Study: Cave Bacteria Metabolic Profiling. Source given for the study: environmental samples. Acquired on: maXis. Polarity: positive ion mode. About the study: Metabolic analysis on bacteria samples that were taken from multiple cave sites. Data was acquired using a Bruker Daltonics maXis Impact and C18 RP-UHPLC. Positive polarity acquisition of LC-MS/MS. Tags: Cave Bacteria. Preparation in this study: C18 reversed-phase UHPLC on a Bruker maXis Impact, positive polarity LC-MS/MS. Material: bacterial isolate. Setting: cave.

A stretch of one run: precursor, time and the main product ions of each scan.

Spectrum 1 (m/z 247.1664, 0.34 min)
strong (>30%): 124.0871 125.0906 148.0875
medium (5-30%): 83.0627 84.0620 107.0606 107.0906 129.0636 132.9975 149.0860 165.1091 177.9582 195.0418 202.1001

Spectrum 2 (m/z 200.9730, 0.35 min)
strong (>30%): 96.9375
medium (5-30%): 97.9375 108.9623 109.9668 111.9497 113.9419 114.9486 131.9520 132.9586 137.9638 141.9582 151.9562 155.9745 177.9556

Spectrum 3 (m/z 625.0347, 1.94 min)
strong (>30%): 622.0281 623.0301
medium (5-30%): 540.0036
weak (<5%): 477.9875 558.0132

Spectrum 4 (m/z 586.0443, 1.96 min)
strong (>30%): 558.0106 586.0457
medium (5-30%): 126.0015 203.9974 206.0438 253.9422 307.9640 349.9671 393.9706 455.9763 469.3632 475.9930 493.9994 559.0137

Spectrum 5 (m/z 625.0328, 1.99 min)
strong (>30%): 622.0283 623.0300
medium (5-30%): 540.0039
weak (<5%): 393.9678 477.9867

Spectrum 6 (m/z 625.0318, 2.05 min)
strong (>30%): 622.0284 623.0303
medium (5-30%): 540.0040
weak (<5%): 477.9870

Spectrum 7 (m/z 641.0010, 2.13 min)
strong (>30%): 152.0618 167.9984 559.9918 602.0234 603.0220
medium (5-30%): 100.9683 196.8667 229.8572 277.0984 310.9957 358.2047 561.9938 571.3806 640.9958

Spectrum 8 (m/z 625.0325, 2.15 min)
strong (>30%): 622.0283 623.0297
medium (5-30%): 477.9869 540.0042
weak (<5%): 558.0145

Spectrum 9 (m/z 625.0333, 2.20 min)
strong (>30%): 622.0279 623.0301
medium (5-30%): 540.0038
weak (<5%): 477.9875

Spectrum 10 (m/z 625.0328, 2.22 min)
strong (>30%): 622.0283 623.0297
medium (5-30%): 477.9866 540.0043 558.0140

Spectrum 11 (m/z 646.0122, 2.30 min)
strong (>30%): 644.0084
medium (5-30%): 275.1200 286.0908 314.8741 329.1696 333.1123 370.2182 411.0341 439.8648 454.9162 455.9767 470.8586 471.2599 631.4119

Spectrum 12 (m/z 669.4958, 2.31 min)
strong (>30%): 622.0293
medium (5-30%): 152.0540 159.0219 286.9353 311.9464 341.2406 351.1596 475.9922 477.9826 538.5450 540.0027 541.0018 623.0292 624.0342

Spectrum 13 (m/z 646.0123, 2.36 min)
strong (>30%): 644.0062
medium (5-30%): 157.0303 176.9754 211.1422 270.0104 298.8718 299.0883 299.1846 317.2133 385.0579 401.6700 452.1687 490.9523 641.9542

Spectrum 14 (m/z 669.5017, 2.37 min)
strong (>30%): 622.0282
medium (5-30%): 137.1181 252.9926 368.1861 371.9699 405.2154 415.9777 540.0071 541.0041 558.0203 602.0219 622.1015 623.0293 625.0246

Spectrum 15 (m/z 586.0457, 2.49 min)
strong (>30%): 475.9912 558.0150 586.0486
medium (5-30%): 168.0061 177.0468 308.1068 331.9531 371.9717 393.9656 455.9778 506.1976 519.0416 559.0103 584.0285

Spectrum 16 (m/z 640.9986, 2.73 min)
strong (>30%): 253.1446 254.9232 295.1967 296.9610 310.2075 362.9228 540.0026 567.1594 582.0132 602.0209 603.0231 619.9646 638.0122 640.9930

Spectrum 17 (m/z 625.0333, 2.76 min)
strong (>30%): 622.0280 623.0298
medium (5-30%): 477.9874 540.0038

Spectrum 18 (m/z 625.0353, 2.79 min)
strong (>30%): 622.0280 623.0301
medium (5-30%): 477.9867 540.0037
weak (<5%): 558.0132

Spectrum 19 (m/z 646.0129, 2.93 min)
strong (>30%): 644.0053
medium (5-30%): 190.8420 222.8892 251.0899 285.1167 330.0611 415.9006 451.2480 459.1402 489.7334 491.1068 499.1966 587.3124 603.0237

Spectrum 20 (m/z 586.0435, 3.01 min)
strong (>30%): 558.0127 586.0438
medium (5-30%): 126.9740 226.9853 322.9854 391.9891 393.9734 413.9705 419.7076 429.2825 455.9755 475.9842 495.9909 559.0174

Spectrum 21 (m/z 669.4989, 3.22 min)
strong (>30%): 622.0242 623.0275
medium (5-30%): 197.1319 204.1480 304.0905 477.9808 489.7425 540.0065 541.0137 563.2898 580.3151 597.3023 602.0214 624.0336

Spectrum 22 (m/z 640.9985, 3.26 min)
strong (>30%): 602.0189
medium (5-30%): 159.0721 161.0007 191.1304 224.1076 248.8868 253.1509 295.1927 313.2072 331.2177 350.1919 391.9773 518.0417 602.0869

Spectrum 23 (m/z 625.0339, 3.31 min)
strong (>30%): 622.0277
medium (5-30%): 477.9873 540.0036 623.0298
weak (<5%): 558.0138

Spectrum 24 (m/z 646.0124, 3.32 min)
strong (>30%): 644.0082
medium (5-30%): 115.1242 129.1062 136.1052 269.1750 284.1375 336.1449 359.1685 412.1876 415.2117 586.7296 603.2286 615.8259 643.3756

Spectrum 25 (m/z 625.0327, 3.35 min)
strong (>30%): 622.0278 623.0297
medium (5-30%): 540.0037
weak (<5%): 477.9872

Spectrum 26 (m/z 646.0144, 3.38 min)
strong (>30%): 644.0095
medium (5-30%): 120.0775 213.0876 215.1469 231.9595 266.1280 293.0178 314.1797 468.2961 496.2564 575.3359 576.7576 583.1336 589.1587

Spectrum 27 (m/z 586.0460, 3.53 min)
strong (>30%): 558.0138 586.0378
medium (5-30%): 88.0371 129.1033 183.9580 235.1325 310.1586 313.1976 336.1232 455.9880 475.9861 509.9079 559.0219 572.0036

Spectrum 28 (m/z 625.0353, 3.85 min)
strong (>30%): 622.0280
medium (5-30%): 540.0042 623.0298
weak (<5%): 477.9873

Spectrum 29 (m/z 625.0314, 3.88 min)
strong (>30%): 622.0282 623.0304
medium (5-30%): 540.0046
weak (<5%): 477.9875

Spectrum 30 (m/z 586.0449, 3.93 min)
strong (>30%): 558.0148 586.0448
medium (5-30%): 83.0643 103.0542 104.0555 129.0988 186.0479 371.9622 455.9889 475.9850 476.2567 484.4035 558.4879 559.0159

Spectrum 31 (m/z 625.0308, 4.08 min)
strong (>30%): 622.0280 623.0302
medium (5-30%): 540.0039
weak (<5%): 477.9869 558.0143

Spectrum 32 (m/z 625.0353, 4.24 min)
strong (>30%): 622.0281
medium (5-30%): 477.9878 540.0036 623.0305

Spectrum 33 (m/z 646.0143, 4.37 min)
strong (>30%): 129.1022 644.0095
medium (5-30%): 110.0718 129.0746 130.0520 164.0798 183.1483 188.0405 278.9015 293.1813 336.1380 437.1307 511.2643 563.2095

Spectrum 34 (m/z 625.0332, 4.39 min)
strong (>30%): 622.0278 623.0300
medium (5-30%): 477.9874 540.0040

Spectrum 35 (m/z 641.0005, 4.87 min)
strong (>30%): 110.0689 158.1410 183.1502 227.0604 437.1351 602.0190
medium (5-30%): 125.0285 185.0774 265.1573 309.2039 327.2147 335.2129 527.5225 603.2927

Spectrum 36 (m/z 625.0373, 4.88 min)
strong (>30%): 622.0283
medium (5-30%): 540.0046 623.0305
weak (<5%): 477.9877

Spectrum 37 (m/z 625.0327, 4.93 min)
strong (>30%): 622.0282
medium (5-30%): 477.9872 540.0036 623.0303

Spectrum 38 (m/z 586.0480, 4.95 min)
strong (>30%): 558.0118 586.0477
medium (5-30%): 101.9896 244.1297 259.1413 279.1107 301.0998 313.2026 331.2169 349.9577 350.1846 393.9793 455.9832 529.2815

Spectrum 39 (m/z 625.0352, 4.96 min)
strong (>30%): 622.0281
medium (5-30%): 477.9873 540.0043 623.0302

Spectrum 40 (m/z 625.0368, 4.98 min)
strong (>30%): 622.0281
medium (5-30%): 477.9886 540.0045 623.0301
weak (<5%): 558.0132

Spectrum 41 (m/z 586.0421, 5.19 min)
strong (>30%): 558.0165 586.0419
medium (5-30%): 88.9533 110.0720 121.0641 233.0932 279.0310 301.1410 393.9613 455.9889 489.7556 494.0022 520.2475 559.0148

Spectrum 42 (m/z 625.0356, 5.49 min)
strong (>30%): 622.0283 623.0308
medium (5-30%): 477.9875 540.0038
weak (<5%): 558.0141

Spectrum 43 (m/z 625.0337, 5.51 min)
strong (>30%): 622.0284 623.0306
medium (5-30%): 477.9878 540.0036
weak (<5%): 558.0156

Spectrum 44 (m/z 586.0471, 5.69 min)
strong (>30%): 558.0154 586.0416
medium (5-30%): 126.1066 129.1073 155.0790 190.0988 243.1352 287.9469 290.0317 331.2164 376.1770 393.9716 399.1095 455.9894

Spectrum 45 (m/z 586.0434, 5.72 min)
strong (>30%): 558.0126 586.0457
medium (5-30%): 104.0536 120.0820 125.9883 129.1335 204.9726 225.0760 289.9370 331.2132 430.7008 470.9329 475.9854 559.0202

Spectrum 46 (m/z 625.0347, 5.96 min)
strong (>30%): 622.0281 623.0305
medium (5-30%): 540.0046
weak (<5%): 393.9700 475.9909 477.9889 558.0140

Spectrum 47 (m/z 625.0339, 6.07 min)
strong (>30%): 622.0281 623.0303
medium (5-30%): 477.9877 540.0043

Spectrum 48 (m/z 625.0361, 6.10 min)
strong (>30%): 622.0279 623.0298
medium (5-30%): 477.9868 540.0046
weak (<5%): 393.9688 558.0143

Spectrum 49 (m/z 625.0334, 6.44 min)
strong (>30%): 622.0276 623.0297
medium (5-30%): 477.9885 540.0040

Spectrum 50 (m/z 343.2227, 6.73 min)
strong (>30%): 343.2220
medium (5-30%): 76.9266 95.0886 117.0669 157.0056 175.1163 181.0244 194.1266 221.0826 222.9072 241.8813 303.1312 314.1800 341.2023

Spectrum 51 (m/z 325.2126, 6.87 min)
strong (>30%): 325.2137
medium (5-30%): 93.0834 98.9849 105.0637 134.1137 164.1613 169.9831 173.0078 197.0426 206.1581 214.0726 223.1298 277.1682 323.2213

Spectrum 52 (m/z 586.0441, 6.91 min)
strong (>30%): 475.9859 558.0151
medium (5-30%): 80.0523 164.9237 194.9500 267.2286 301.0825 331.9616 345.0925 371.1715 393.9683 455.9835 557.1080 586.0493

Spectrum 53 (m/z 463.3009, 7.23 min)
strong (>30%): 463.3006
medium (5-30%): 97.9927 142.9421 156.0756 166.1232 169.9988 196.9898 239.0949 271.0376 323.2511 325.2797 345.2307 355.1758 407.1592

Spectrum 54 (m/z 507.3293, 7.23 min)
strong (>30%): 507.3259
medium (5-30%): 85.1004 127.0369 172.0524 172.0732 177.0154 227.1384 235.1709 240.1072 300.2038 327.2904 340.9879 360.8097 452.2669

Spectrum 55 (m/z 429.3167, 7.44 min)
strong (>30%): 429.3148
medium (5-30%): 128.1167 135.0799 157.1052 207.0952 217.9522 220.8670 245.0945 260.0924 311.2939 327.2253 371.1813 373.8107 407.1948

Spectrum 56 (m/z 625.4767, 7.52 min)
strong (>30%): 622.0278 623.0304
medium (5-30%): 327.2285 477.9868 540.0034 541.0063
weak (<5%): 393.9682 455.9850 558.0169

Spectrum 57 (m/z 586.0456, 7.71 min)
strong (>30%): 558.0178
medium (5-30%): 162.9057 213.0502 214.8499 287.9433 301.1376 309.9558 328.2352 360.0886 393.9706 413.9843 445.3899 475.9943 586.0468

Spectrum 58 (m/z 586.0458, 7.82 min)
strong (>30%): 301.1376 327.2246 558.0184
medium (5-30%): 191.9570 287.1648 305.2044 315.2309 323.2608 329.1990 337.2285 455.9848 475.9929 478.9770 586.0510

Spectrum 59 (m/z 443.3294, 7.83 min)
strong (>30%): 443.3311
medium (5-30%): 107.0851 123.1044 135.1239 176.0698 243.1752 281.9406 295.1042 327.2219
weak (<5%): 174.0159 184.8947 190.8970 345.1220 441.3300

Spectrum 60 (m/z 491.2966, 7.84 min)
strong (>30%): 491.2940
medium (5-30%): 83.0590 109.1033 170.0619 174.8954 217.1050 271.1126 297.0640 321.2425 363.2943 365.1493 365.8067 413.2661 432.7698

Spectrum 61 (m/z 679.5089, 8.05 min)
strong (>30%): 351.2488
medium (5-30%): 305.2445 327.2245 349.2698 352.2534 353.2623 677.4752
weak (<5%): 350.2678 537.4911

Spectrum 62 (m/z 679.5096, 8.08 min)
strong (>30%): 351.2496
medium (5-30%): 305.2440 352.2523 353.2623

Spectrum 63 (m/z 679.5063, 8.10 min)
strong (>30%): 351.2487
medium (5-30%): 305.2443 349.2353 349.2695 352.2530 353.2640

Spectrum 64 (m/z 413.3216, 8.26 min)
strong (>30%): 413.3195
medium (5-30%): 119.0870 124.0414 153.0607 163.1494 175.0033 193.1613 265.2535 293.1543 309.2214 340.2357 362.3289 395.1165 411.4781

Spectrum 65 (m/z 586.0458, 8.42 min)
strong (>30%): 301.1403 558.0157 586.0491
medium (5-30%): 248.9811 255.1951 267.1084 303.2247 327.2506 331.9512 360.2169 393.9666 455.9805 559.0262 560.0167

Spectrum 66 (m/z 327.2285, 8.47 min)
strong (>30%): 327.2289
medium (5-30%): 95.0852 109.1034 121.1014 152.1105 166.0950 171.1202 179.8298 186.2189 230.1409 233.9023 238.8798 269.1428 325.2193

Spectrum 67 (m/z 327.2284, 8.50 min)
strong (>30%): 327.2290
medium (5-30%): 97.1053 111.0806 116.9734 153.1640 172.0651 223.2576 256.2696 282.2759 283.2004 309.2057 311.1293 312.1996 325.2101

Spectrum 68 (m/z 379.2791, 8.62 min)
strong (>30%): 82.0726 132.0519 135.0565 158.9866 214.2515 242.2766 251.1367 265.0844 275.1855 294.1617 328.7077 331.2246 333.2735 379.2744

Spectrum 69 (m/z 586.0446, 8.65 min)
strong (>30%): 558.0122 586.0490
medium (5-30%): 101.9895 188.0049 267.9370 287.9586 301.1392 304.2635 393.9750 394.0181 455.9875 475.9901 558.1284 559.0228

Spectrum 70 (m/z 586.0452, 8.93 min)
strong (>30%): 558.0128 586.0469
medium (5-30%): 125.9914 141.1154 227.9355 327.2317 331.2694 369.1938 371.1558 413.9692 475.9900 496.0077 559.0163 583.5487

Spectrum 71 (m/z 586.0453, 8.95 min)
strong (>30%): 301.1401 558.0123 586.0472
medium (5-30%): 204.9752 270.9225 299.2019 306.2431 393.9649 398.1324 413.9734 475.9867 559.0170 559.1260 583.5455

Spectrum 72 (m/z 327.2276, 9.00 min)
strong (>30%): 327.2281
medium (5-30%): 95.0845 102.0939 125.0905 207.1208 217.8830 219.2098 220.8757 233.8991 244.8876 257.1172 284.2885 289.0300 325.2129

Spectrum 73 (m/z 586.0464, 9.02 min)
strong (>30%): 558.0137 586.0462
medium (5-30%): 162.9080 181.0898 289.9499 373.9603 393.9662 413.7021 455.9849 475.9877 493.9999 503.0498 504.2855 559.0259

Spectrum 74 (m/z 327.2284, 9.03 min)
strong (>30%): 327.2289
medium (5-30%): 79.0541 81.0727 93.0698 99.0461 108.0924 131.0854 161.1318 164.1586 188.1521 230.8859 238.1763 239.8788 325.2118

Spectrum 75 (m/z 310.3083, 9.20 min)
strong (>30%): 310.3087
medium (5-30%): 105.0696 111.0812 133.1025 152.0733 159.0784 168.8754 182.8863 185.0755 204.8867 208.2091 254.1415 272.8846 284.2926

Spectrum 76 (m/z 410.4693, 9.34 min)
strong (>30%): 410.4689
medium (5-30%): 85.1037 86.0600 97.0663 111.0802 123.1159 124.1185 135.1170 153.0947 216.0105 242.2825 271.2068 273.1121 367.2975

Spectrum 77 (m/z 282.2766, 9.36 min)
strong (>30%): 93.0690 95.0867 107.0820 108.0902 112.1176 134.0980 143.0842 147.0801 150.0265 157.1013 159.0818 183.1084 215.1378 247.2354

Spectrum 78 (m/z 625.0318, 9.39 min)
strong (>30%): 622.0272 623.0292
medium (5-30%): 477.9865 540.0023
weak (<5%): 558.0135

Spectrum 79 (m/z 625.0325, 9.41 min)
strong (>30%): 622.0270 623.0294
medium (5-30%): 477.9867 540.0038
weak (<5%): 558.0125

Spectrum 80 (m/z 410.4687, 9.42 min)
strong (>30%): 410.4686
medium (5-30%): 109.0989 140.0687 196.1168 240.2634 242.2879 291.0994 301.1405 302.1414 303.2463 321.1796 402.7697
weak (<5%): 177.0915 319.1191

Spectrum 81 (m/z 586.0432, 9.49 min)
strong (>30%): 558.0135 586.0423
medium (5-30%): 195.0895 210.1841 231.9592 321.2474 384.2778 393.9726 455.9852 456.0611 475.9839 476.0247 558.1155 559.0135

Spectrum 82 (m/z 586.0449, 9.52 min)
strong (>30%): 558.0120 586.0446
medium (5-30%): 102.0356 248.9774 301.1354 303.2205 349.9595 391.9654 393.9655 455.9849 475.9934 495.9978 543.3893 559.0179

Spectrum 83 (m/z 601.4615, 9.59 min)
strong (>30%): 601.4617
weak (<5%): 162.9069 263.1703 281.0962 292.9627 297.2826 319.2235 322.2414 327.2302 335.1284 341.1336 413.2495 447.9850 456.9996

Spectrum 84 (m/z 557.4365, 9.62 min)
strong (>30%): 557.4362
weak (<5%): 104.8598 190.9035 273.2140 315.1877 337.0305 390.9069 465.2332 492.1770 506.0496 528.9877 554.2484 554.7586 555.3424

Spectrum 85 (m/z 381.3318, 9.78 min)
strong (>30%): 381.3308
medium (5-30%): 111.1179 114.1004 121.0980 128.1096 137.1319 175.1079 181.1483 191.1740 202.1360 225.1170 280.1271 286.2382 333.3584

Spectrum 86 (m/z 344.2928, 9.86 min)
strong (>30%): 344.2920
medium (5-30%): 81.0708 102.0958 114.1344 135.1189 150.0918 160.1214 175.1079 176.1168 251.0359 256.1797 259.1631 328.2650 329.2655

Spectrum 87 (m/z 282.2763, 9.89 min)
strong (>30%): 107.0850 128.0602 129.1263 130.0699 135.1167 145.1039 150.0242 169.1053 185.0971 187.1078 195.1161 213.1599 215.1408 267.2070

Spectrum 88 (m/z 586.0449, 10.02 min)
strong (>30%): 558.0136 586.0472
medium (5-30%): 100.1191 148.1282 184.9592 204.9691 327.2270 393.9677 434.9672 455.9865 475.9941 493.9994 559.0176 560.0521

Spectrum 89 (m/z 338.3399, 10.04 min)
strong (>30%): 93.0678 338.3386
medium (5-30%): 86.0618 88.0779 95.0534 97.0645 100.0753 107.0869 111.0840 123.1152 142.1205 142.1632 231.2089 299.3091

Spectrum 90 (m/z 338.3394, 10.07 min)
strong (>30%): 338.3403
medium (5-30%): 93.0723 97.0638 102.0896 109.1010 114.1281 131.0875 135.1154 174.1177 181.1591 193.0972 201.1623 251.1525 273.2205

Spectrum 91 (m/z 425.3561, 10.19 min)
strong (>30%): 425.3581
medium (5-30%): 97.1031 124.0875 126.0883 147.0849 158.9966 199.0198 210.0199 242.0817 255.0802 257.0810 278.2905 300.1340 423.0528
